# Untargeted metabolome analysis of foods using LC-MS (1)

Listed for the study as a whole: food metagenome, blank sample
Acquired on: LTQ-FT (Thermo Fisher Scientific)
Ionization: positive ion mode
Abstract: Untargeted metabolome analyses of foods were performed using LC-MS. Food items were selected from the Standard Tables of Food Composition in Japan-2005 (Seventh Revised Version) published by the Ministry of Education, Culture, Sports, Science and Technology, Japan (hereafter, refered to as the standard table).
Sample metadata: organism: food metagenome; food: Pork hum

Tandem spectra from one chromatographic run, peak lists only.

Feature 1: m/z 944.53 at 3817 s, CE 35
strong (>30%): 864.2808
medium (5-30%): 738.2080 856.0820

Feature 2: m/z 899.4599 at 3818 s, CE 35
strong (>30%): 888.1160 837.3265
medium (5-30%): 873.5055 633.3095 457.3868 834.9796 863.3994 881.0045 278.7426 722.2160

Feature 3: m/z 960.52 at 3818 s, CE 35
strong (>30%): 425.1565 658.5468 486.3893 846.3179 899.5328

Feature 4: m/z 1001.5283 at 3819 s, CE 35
strong (>30%): 955.0273 821.7684 631.6483 933.5664
medium (5-30%): 982.6882

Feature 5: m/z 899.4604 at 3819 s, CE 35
strong (>30%): 826.5854 877.0299 255.5204
medium (5-30%): 406.6795

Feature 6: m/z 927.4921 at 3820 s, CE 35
strong (>30%): 300.3407
medium (5-30%): 325.3876 414.1727

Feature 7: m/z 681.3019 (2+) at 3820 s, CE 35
strong (>30%): 669.9291 853.5389 820.3741
medium (5-30%): 819.5787 547.7480 449.2327 1351.1136

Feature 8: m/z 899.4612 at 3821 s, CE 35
strong (>30%): 406.9587
medium (5-30%): 623.2086

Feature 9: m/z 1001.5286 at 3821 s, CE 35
strong (>30%): 439.4070 517.6080
medium (5-30%): 532.1956 697.1864 982.9137

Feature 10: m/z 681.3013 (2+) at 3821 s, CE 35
strong (>30%): 601.8832 749.9399 515.2332 621.2045 662.1838 663.0229 431.3430 637.6497 664.5873 525.3525 647.4015
medium (5-30%): 634.2960 939.3691 519.1053

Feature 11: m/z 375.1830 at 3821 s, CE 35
strong (>30%): 357.1199
medium (5-30%): 293.0875 325.3478
weak (<5%): 328.9304 339.2058 343.1263 220.9766 293.7324 300.2097

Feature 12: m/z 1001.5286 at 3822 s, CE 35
strong (>30%): 924.1974 958.4438 865.1570 753.5529 957.6414 491.5289

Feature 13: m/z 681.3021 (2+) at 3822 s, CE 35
strong (>30%): 662.7663 557.1755 613.6658 743.4169 806.0101
medium (5-30%): 1195.6066 479.2192 1221.8771 504.2766 880.2910 663.5770 291.4735 263.0154 1118.0715

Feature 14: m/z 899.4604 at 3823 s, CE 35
strong (>30%): 735.3135 674.3980 846.8868
medium (5-30%): 704.2549

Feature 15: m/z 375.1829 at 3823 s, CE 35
strong (>30%): 357.1192
medium (5-30%): 293.3549 339.3766 193.0672
weak (<5%): 347.1569 321.2196 221.0867 323.1777 237.0454 291.3250 181.1514 358.6633

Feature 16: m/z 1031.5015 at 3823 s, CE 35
strong (>30%): 994.9098 1013.5426
medium (5-30%): 987.4297

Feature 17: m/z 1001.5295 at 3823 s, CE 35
strong (>30%): 394.7985 459.5752 582.2622
medium (5-30%): 467.3318

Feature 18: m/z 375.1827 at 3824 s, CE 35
strong (>30%): 357.0241
medium (5-30%): 293.1341 339.8604
weak (<5%): 193.2343 329.1082 275.1940 338.9576

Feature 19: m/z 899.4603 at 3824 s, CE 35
strong (>30%): 824.9125 799.2240 794.4604 784.5749 863.9057 846.6691
medium (5-30%): 339.3995 439.0133 560.9544 604.4857 415.1341 540.2565 458.3363 553.2763

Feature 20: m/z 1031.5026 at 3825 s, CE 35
strong (>30%): 995.1986 566.7498 984.6266 1021.7565 779.2932
medium (5-30%): 866.0706

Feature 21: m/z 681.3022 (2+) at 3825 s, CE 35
strong (>30%): 886.6675 958.7332
medium (5-30%): 508.7496 507.7237 604.5906 1360.4894 650.7980 292.1297 790.0795 871.9177 986.0229

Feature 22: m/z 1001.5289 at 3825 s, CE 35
strong (>30%): 899.8521 520.1879 308.6841 914.4437

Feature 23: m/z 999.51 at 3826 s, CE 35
strong (>30%): 852.8850 926.1012 742.6554
medium (5-30%): 817.0547

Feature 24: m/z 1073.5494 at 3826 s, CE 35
strong (>30%): 1060.9390 793.5254
medium (5-30%): 427.9209 605.3596

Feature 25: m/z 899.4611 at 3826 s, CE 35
strong (>30%): 690.5777 786.9940 882.4354 826.2097 881.0908
medium (5-30%): 884.2906 691.3692 824.3597 783.4821 868.4125 633.3284 519.7766 554.0546 864.0219

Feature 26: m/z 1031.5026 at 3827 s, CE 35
strong (>30%): 995.4607 742.3033
medium (5-30%): 968.2026 487.2134 884.4476

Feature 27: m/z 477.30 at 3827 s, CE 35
strong (>30%): 315.1009
medium (5-30%): 279.3108 459.4530 297.2277 460.5312
weak (<5%): 336.3938 163.1541 364.4029 415.3088 195.0304 365.3044 427.0103

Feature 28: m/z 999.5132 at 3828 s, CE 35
strong (>30%): 896.4410 976.8572 782.8374 671.2117
medium (5-30%): 971.3762 306.1120 514.9284 917.5364

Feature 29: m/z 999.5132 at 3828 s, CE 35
strong (>30%): 927.2014 961.1414 838.4250
medium (5-30%): 801.8544 688.1050

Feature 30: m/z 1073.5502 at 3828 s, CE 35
strong (>30%): 934.8890
medium (5-30%): 1017.9397 762.0252

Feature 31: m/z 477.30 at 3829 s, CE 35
strong (>30%): 315.0916 279.1390
medium (5-30%): 459.2285 297.0699 441.3985
weak (<5%): 364.2495 263.2772 457.3269 460.3332 439.4596 297.7397 327.3443 276.1130

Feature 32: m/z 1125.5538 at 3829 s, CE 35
strong (>30%): 902.2451
medium (5-30%): 995.5265 1009.6434 347.0714 996.7017 590.9862 913.8420 811.6129

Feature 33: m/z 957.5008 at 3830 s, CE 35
strong (>30%): 929.9009 457.0749
medium (5-30%): 438.2134 613.5685 812.6725 392.1725 508.0142 914.5608

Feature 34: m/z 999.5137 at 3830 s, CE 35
strong (>30%): 567.5623

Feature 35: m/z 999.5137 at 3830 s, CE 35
strong (>30%): 982.6117 922.1433
medium (5-30%): 347.8179

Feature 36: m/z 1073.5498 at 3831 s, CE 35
strong (>30%): 1003.0417 493.9490 951.4453

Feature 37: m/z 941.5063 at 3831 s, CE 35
strong (>30%): 597.4694 795.3157 439.2507 603.0995 614.9866
medium (5-30%): 904.4837 779.1648 923.9284 841.6243 271.3247 782.7352 631.8378 441.0555 709.8007

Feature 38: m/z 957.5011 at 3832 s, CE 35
strong (>30%): 811.3508 937.7690
medium (5-30%): 631.3373 810.1622 898.9568 613.7094 938.8806 797.9739 881.6724 540.3787
weak (<5%): 640.6922 674.1708

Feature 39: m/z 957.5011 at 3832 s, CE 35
strong (>30%): 923.5213 867.3016 614.4435 544.1710 878.6392
medium (5-30%): 632.3644 837.1755 885.5480

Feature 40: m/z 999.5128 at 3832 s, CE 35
strong (>30%): 983.6479 951.4998 982.6661 683.5597 411.1482

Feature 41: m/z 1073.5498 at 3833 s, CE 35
strong (>30%): 970.8579
medium (5-30%): 655.6714 825.9214

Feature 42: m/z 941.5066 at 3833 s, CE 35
strong (>30%): 795.2988 439.2252 597.2490 724.7245 505.8016
medium (5-30%): 897.2385 614.8356 524.5750 323.1519 456.0363 898.3318

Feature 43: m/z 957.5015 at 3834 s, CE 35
strong (>30%): 437.7365 531.3539 940.1348 876.3312 593.5604
medium (5-30%): 812.2488 613.9088 432.3727 306.3284

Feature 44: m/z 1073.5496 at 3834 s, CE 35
strong (>30%): 318.5492

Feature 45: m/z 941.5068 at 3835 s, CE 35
strong (>30%): 597.4308 614.9925
medium (5-30%): 525.1825 794.6870 899.0107 311.1304 474.3137 333.6825 579.4645 439.2253 421.2460 288.8995 804.5225
weak (<5%): 308.7671

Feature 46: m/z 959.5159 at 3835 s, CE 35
strong (>30%): 599.3028
medium (5-30%): 441.2866 423.4720 899.4081 617.1989 474.3453 895.7485 782.5586 580.9185 600.0242 566.5514 405.7189 796.6357 556.7497

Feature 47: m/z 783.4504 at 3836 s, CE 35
strong (>30%): 443.0446 724.6743 479.2396 535.0817 765.1271
medium (5-30%): 651.2744 705.6425 300.2179 637.4941 633.0901 457.2927 521.1303

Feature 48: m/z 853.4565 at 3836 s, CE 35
strong (>30%): 611.3478 835.5715 367.2010 691.3763 501.5021
medium (5-30%): 630.4955

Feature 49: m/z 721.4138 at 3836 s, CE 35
strong (>30%): 650.6617 683.4867 697.8221 702.5538 661.5757 560.1182 273.1442 416.4769 709.6671 490.4022
medium (5-30%): 684.4494 387.4693 435.3274 641.3258

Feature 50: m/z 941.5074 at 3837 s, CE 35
strong (>30%): 615.9280 598.4398 795.4545 882.1002 510.3099
medium (5-30%): 384.0691 604.5803 404.3628 796.3882 910.2803 614.7205 766.1315 839.9221 906.2029

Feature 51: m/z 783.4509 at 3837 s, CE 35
strong (>30%): 717.9470 651.5468 569.5587 363.3761
medium (5-30%): 267.2166 615.5123 584.8146 457.9180 330.8301

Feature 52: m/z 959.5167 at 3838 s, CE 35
strong (>30%): 888.1208 442.1794 441.4716 917.9309
medium (5-30%): 943.2408 924.9139 322.8128 601.2643 820.5160 635.1186 870.5253 599.8738 653.0558 581.6562

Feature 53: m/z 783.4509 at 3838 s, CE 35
strong (>30%): 458.5129 663.1110 745.3100 765.4296
medium (5-30%): 766.3847 725.2253 742.4841 603.7682 474.3021

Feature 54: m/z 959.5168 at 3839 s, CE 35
strong (>30%): 599.5502 600.4008 618.1099 798.3569 617.0429 900.8245
medium (5-30%): 444.4427 326.1467 442.3738 411.2017 320.8347 501.0830 899.4874 406.1901

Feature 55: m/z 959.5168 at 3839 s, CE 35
strong (>30%): 806.9195 618.2189 619.3271 600.5322 850.1202 815.4221 599.4052 799.0042 469.5213
medium (5-30%): 565.5620 917.3676 361.3114 621.2411 382.9083

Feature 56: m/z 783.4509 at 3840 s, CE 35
strong (>30%): 615.3799 642.4437 765.0020 457.2296
medium (5-30%): 753.0865 651.0507 739.3818 724.1521 602.9047 329.2827 668.3599

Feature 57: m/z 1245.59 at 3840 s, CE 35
strong (>30%): 1226.8662 1226.0881 689.2213
medium (5-30%): 712.0381 476.4908 701.3812

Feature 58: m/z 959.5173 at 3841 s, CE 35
strong (>30%): 599.2647 617.1260 441.2411 796.9764
medium (5-30%): 423.1573 581.5914 600.2670 442.3325 621.0531 458.9837 423.7652 618.0801 635.2189 899.5108

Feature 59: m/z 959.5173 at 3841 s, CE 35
strong (>30%): 617.9390 600.2873 799.4197
medium (5-30%): 601.6926 616.5417 441.3786 405.4258 636.1890 442.4771 618.9976 935.3653 301.9843 901.4487 582.4821

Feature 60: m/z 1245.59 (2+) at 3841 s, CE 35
strong (>30%): 1975.1331 1880.3622
medium (5-30%): 1989.1288 1941.6337 1982.6012 1933.0741 1984.0873 1987.5354 1973.7692 1792.7594 1905.9703 1772.2137 1970.5714 1922.3163

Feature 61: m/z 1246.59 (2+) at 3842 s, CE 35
strong (>30%): 1979.5826
medium (5-30%): 1993.8099 1948.1663 1998.3004 1954.7958 1901.2177 1999.5775 1995.5789 1982.5240 1991.8702 1957.1915 1988.0736 1980.3580
weak (<5%): 1878.4962

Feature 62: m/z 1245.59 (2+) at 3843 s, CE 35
strong (>30%): 1945.9836 1968.7753 1986.3575 1984.3308
medium (5-30%): 1994.4755 1868.9799 1927.8927 1942.9159 1976.4137 1990.9470 1966.1964 1989.2068 1967.4528 1885.5309

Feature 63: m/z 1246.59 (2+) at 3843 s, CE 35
strong (>30%): 1917.5951 1924.9249 1970.1066 1983.0276 1995.3684 1965.2371
medium (5-30%): 1994.7074 1954.8060 1992.7693 1956.0765 1962.8312 1902.2599 1846.5637 1990.7904

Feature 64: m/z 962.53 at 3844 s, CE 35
strong (>30%): 442.2405 831.7676 846.5507 617.7277 601.5858 602.5018
medium (5-30%): 424.3101 443.2305 752.9312 374.1337 600.5536 902.7728 915.2081 857.9538

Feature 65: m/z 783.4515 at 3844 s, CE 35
strong (>30%): 697.2586 748.0324 272.3418 633.8206 668.4247
medium (5-30%): 628.3861 709.6125 630.4088 500.3696

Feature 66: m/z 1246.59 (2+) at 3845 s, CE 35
strong (>30%): 1951.0364 1977.9543 1975.9398 1906.0377 1913.6788 1980.9244 1900.8563 1966.8722
medium (5-30%): 1985.4171 1972.0935 1868.8141 1953.3500 1982.7600 1918.4908

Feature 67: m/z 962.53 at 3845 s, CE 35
strong (>30%): 298.1385 387.3465 901.7592 602.4971 426.0560 378.0345 782.8630 459.1310 800.3877 798.4036 431.2507 617.1773
medium (5-30%): 528.0231

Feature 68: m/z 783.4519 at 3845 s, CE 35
strong (>30%): 439.4808 420.1326 616.3149 421.4448
medium (5-30%): 458.4890

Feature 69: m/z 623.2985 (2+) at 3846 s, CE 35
strong (>30%): 416.7218 449.3551 500.9949 1083.5093 492.2189 586.0217 818.6769
medium (5-30%): 1011.3021 547.3609 162.8624

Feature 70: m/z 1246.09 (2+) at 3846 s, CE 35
strong (>30%): 1955.7579 1994.4061 1988.6078
medium (5-30%): 1963.2289 1971.6390 1991.1527 1941.7523 1968.3309 1938.0105 1995.9567 1936.6761 1926.3888 1997.3807
weak (<5%): 1998.1766

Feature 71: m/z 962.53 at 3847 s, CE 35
strong (>30%): 620.3001 617.8037
medium (5-30%): 299.2050 639.0385

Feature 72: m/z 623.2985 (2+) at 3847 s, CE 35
strong (>30%): 232.2503 465.6893 936.7431 441.1507 214.9643
medium (5-30%): 601.0873 1013.6279

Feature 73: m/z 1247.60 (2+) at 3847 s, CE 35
strong (>30%): 1993.2522 1974.0686
medium (5-30%): 1870.5120 1930.1810 1960.0569 1991.7639 1996.4695 1982.9142 1971.7545 1953.2823 1951.3839 1977.1559 1920.9418 1965.4371

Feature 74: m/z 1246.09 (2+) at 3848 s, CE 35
strong (>30%): 1977.2413 1989.6344 1967.3992
medium (5-30%): 1972.8956 1958.1073 1968.4509 1880.4430 1899.1998 1981.8036 1953.9758 1971.5764 1962.8146 1975.9729 1928.5245

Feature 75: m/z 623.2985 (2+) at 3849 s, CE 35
strong (>30%): 203.9886 499.2164 275.0331
medium (5-30%): 432.2118

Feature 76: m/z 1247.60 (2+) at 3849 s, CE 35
strong (>30%): 1992.1404 1978.6593
medium (5-30%): 1968.6754 1947.8199 1823.0388 1983.4174 1987.9508 1941.2621 1993.9562 1971.2659 1966.0165 1972.1731 1953.7786 1999.2903

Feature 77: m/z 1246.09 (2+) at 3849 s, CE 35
strong (>30%): 1937.7000 1859.2175 1966.4226 1984.1697 1980.1531 1987.7738 1967.5402 1973.4323 1963.3436
medium (5-30%): 1992.2438 1957.9187 1969.2609 1829.4802 1917.6467

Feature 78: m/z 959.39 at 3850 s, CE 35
strong (>30%): 599.2981 797.3309
medium (5-30%): 619.8543 616.9859 485.1154 617.6083 440.9001 634.6927 317.3036 475.3293 941.7234
weak (<5%): 501.1932

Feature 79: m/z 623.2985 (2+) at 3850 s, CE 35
strong (>30%): 605.2177 492.3649 548.1270 454.2477 1115.9106 708.7529 430.0516 614.4004 420.9458 588.5906 760.6158 535.4659 284.8953 578.3294

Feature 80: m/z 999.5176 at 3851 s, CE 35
strong (>30%): 920.5715 541.3323 836.9541 540.5870 827.4838 539.0355 981.5554 953.3304 926.5872
medium (5-30%): 890.2712 438.1844 979.5349 769.4916 837.6019

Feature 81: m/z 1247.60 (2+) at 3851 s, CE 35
strong (>30%): 1945.5602 1971.3395 1959.5085 1955.3719
medium (5-30%): 1966.9513 1982.4413 1918.4369 1968.5905 1840.9270 1985.2867 1893.0184 1930.7972 1977.9075 1986.8488

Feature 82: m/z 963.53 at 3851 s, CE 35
strong (>30%): 424.1681 505.0982 443.6888 507.1532 927.0623 503.2852 489.5060 603.5482 351.2882 461.1942
medium (5-30%): 601.5114 863.7413

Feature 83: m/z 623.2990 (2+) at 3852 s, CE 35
strong (>30%): 595.9350 605.4744 499.4327 539.6968 859.9001 606.3406
medium (5-30%): 421.9630 505.2551 405.9706 580.4139 1218.4086 448.3102

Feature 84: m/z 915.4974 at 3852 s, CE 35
strong (>30%): 624.4617 264.2983 873.5597 454.7277

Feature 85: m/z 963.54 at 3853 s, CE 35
strong (>30%): 902.7809 445.4308 489.3301 507.3253 424.3448 861.4145 619.2155 949.5059 621.0383 848.1758 442.1878 639.1625 407.3820 700.4448

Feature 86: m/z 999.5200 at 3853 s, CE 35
strong (>30%): 541.2863 926.0210 927.4280 981.1470
medium (5-30%): 499.3931 893.8223 586.8215 539.3340 935.3894 821.3273 570.5453 923.5190 439.1475 422.3970

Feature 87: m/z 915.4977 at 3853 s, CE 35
strong (>30%): 834.9760 250.2747 863.5276 378.8072

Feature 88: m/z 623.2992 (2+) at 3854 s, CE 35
strong (>30%): 605.5445 437.9744 1069.0859 352.8740 282.0734 548.2230 827.8015 579.4762 302.6223
medium (5-30%): 411.2288 345.7185 348.3096 462.1912 367.0654

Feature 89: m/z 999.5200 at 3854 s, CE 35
strong (>30%): 986.1047 540.2753 763.2267 542.2178
medium (5-30%): 522.0853 461.8632

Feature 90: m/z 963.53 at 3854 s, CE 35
strong (>30%): 443.4678 304.2535 380.1030 817.2743 461.0317 617.3980 602.4045 620.3559
medium (5-30%): 525.2736 347.1552 896.7065 891.3839

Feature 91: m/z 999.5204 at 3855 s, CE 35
strong (>30%): 539.4675 757.7946 870.1062 564.3293 399.2418
medium (5-30%): 499.7480 522.2789 541.3400 540.4034 982.1681 772.6265 558.3885 823.4937 347.3788
